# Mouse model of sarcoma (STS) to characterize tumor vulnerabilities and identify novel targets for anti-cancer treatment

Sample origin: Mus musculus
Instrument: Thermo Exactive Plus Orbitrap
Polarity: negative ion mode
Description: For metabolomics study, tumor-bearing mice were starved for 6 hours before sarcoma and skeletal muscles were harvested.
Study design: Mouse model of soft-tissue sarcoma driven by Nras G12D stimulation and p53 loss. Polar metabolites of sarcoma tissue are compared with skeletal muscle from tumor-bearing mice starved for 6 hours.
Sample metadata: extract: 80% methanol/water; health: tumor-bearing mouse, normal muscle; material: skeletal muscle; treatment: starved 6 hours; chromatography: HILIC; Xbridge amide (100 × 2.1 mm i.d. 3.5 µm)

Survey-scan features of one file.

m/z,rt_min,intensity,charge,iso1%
293.212,1.71,1.0e6,1,25
559.474,1.71,6.3e5,1,38
269.213,1.71,3.9e5,-,-
299.202,1.73,6.3e6,1,20
295.228,1.73,4.6e6,1,21
267.233,1.73,2.3e6,1,17
257.176,1.73,2.1e6,1,15
241.217,1.73,1.9e6,1,15
93.035,1.73,1.6e6,-,-
561.490,1.73,8.4e5,1,39
535.472,1.73,5.8e5,1,46
331.264,1.73,3.8e5,1,36
654.487,1.73,3.7e5,1,44
255.233,1.75,1.6e8,1,17
374.245,1.75,4.5e6,1,24
434.266,1.75,1.7e6,1,21
158.061,1.75,1.4e6,1,10
171.139,1.75,1.3e6,1,13
656.502,1.75,5.6e5,1,46
537.488,1.75,5.5e5,1,42
271.228,1.75,5.4e5,-,-
509.289,1.75,4.9e5,1,26
630.487,1.75,3.8e5,1,52
437.241,1.75,3.7e5,-,-
281.249,1.77,1.8e8,1,20
165.979,1.77,2.0e7,1,7
205.160,1.77,1.1e7,1,15
305.118,1.77,2.4e6,1,24
197.097,1.77,1.9e6,1,12
307.264,1.77,1.5e6,1,21
298.145,1.77,1.1e6,1,17
70.313,1.77,5.6e5,-,-
563.506,1.77,5.1e5,1,34
283.170,1.77,4.9e5,1,27
146.966,1.77,4.1e5,-,-
166.979,1.77,4.0e5,-,-
199.076,1.79,2.0e7,1,14
93.035,1.79,5.6e6,-,-
157.123,1.79,3.3e6,1,10
445.187,1.79,3.1e6,1,29
185.112,1.79,2.7e6,1,9
213.143,1.79,4.6e5,-,-
227.122,1.81,6.2e6,1,12
129.056,1.81,5.4e6,1,6
255.010,1.81,2.5e6,1,7
219.175,1.81,1.3e6,1,20
245.191,1.81,6.3e5,1,18
143.108,1.83,1.7e6,1,9
269.249,1.83,1.6e6,1,18
295.264,1.83,6.1e5,1,30
122.976,1.83,5.5e5,-,-
283.264,1.85,1.0e7,1,19
121.029,1.85,7.5e6,1,7
150.002,1.85,5.3e6,1,7
498.289,1.85,2.6e6,1,29
339.233,1.85,2.3e6,1,24
146.025,1.85,1.8e6,-,-
144.045,1.85,4.3e5,-,-
358.297,1.87,3.8e6,1,21
298.275,1.87,5.0e5,1,14
129.092,1.87,4.6e5,-,-
512.269,1.89,5.1e6,1,27
334.252,1.89,7.5e5,1,26
514.284,1.91,2.2e7,1,29
89.024,1.91,1.3e7,-,-
146.025,1.91,1.1e6,-,-
115.040,1.91,4.2e5,-,-
115.076,1.91,3.7e5,-,-
405.265,1.93,4.1e5,1,27
89.024,1.97,4.5e7,1,4
201.026,1.97,1.8e6,1,3
217.003,1.97,1.5e6,1,7
141.017,1.97,1.0e6,-,-
192.067,1.97,6.4e5,1,11
115.076,1.97,3.6e5,1,7
73.029,1.99,4.4e5,1,5
209.949,2.01,2.7e6,1,12
166.018,2.01,2.4e6,1,4
182.930,2.01,2.3e6,1,13
155.911,2.01,1.6e6,1,13
128.892,2.01,9.3e5,-,-
132.886,2.01,4.4e5,-,-
89.024,2.05,6.0e7,1,3
92.928,2.07,8.5e5,-,-
94.925,2.07,6.3e5,-,-
150.002,2.09,7.1e5,-,-
309.280,2.09,5.4e5,1,24
142.999,2.11,4.3e5,1,6
73.029,2.13,3.7e5,-,-
130.889,2.15,1.2e6,1,11
221.012,2.15,4.5e5,1,7
144.870,2.15,3.6e5,-,-
92.928,2.19,8.9e5,-,-
241.012,2.19,6.0e5,-,-
386.328,2.25,7.5e6,1,23
362.283,2.25,2.9e6,1,21
89.024,2.27,6.5e7,-,-
145.051,2.27,3.6e5,-,-
90.028,2.35,3.9e6,-,-
94.925,2.37,7.6e5,-,-
